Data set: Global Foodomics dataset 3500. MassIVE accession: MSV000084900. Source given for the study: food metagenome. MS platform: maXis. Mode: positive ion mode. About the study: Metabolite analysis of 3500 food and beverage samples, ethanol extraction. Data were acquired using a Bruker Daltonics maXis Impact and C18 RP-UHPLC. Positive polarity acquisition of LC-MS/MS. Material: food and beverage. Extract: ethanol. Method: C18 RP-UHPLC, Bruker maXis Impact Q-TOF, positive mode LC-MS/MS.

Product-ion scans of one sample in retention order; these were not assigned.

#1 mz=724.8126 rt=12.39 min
strong (>30%): 724.8131
medium (5-30%): 721.4910 709.4731 706.8115 706.4868 706.1541 686.4391 685.4342

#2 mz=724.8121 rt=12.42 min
strong (>30%): 724.8142
medium (5-30%): 706.8217 706.4808 706.1493 686.4518 685.4391
weak (<5%): 721.4971 709.8005 709.4897 704.4688 683.5114

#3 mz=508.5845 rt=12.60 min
strong (>30%): 508.5797
medium (5-30%): 492.5527

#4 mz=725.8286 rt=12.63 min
strong (>30%): 725.8279
medium (5-30%): 685.4385
weak (<5%): 686.4377 467.2963

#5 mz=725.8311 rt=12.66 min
strong (>30%): 725.8303
medium (5-30%): 685.4350
weak (<5%): 723.4628

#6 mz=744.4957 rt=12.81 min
strong (>30%): 744.4956
medium (5-30%): 729.1663 725.8267 184.0740

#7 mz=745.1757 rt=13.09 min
strong (>30%): 184.0731
medium (5-30%): 745.1749 709.3785 605.5505 359.2610 185.0748

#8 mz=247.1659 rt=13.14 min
strong (>30%): 148.0862 124.0869
medium (5-30%): 165.1102 149.0909 107.0616
weak (<5%): 245.1725 189.1154 125.0891 83.0620
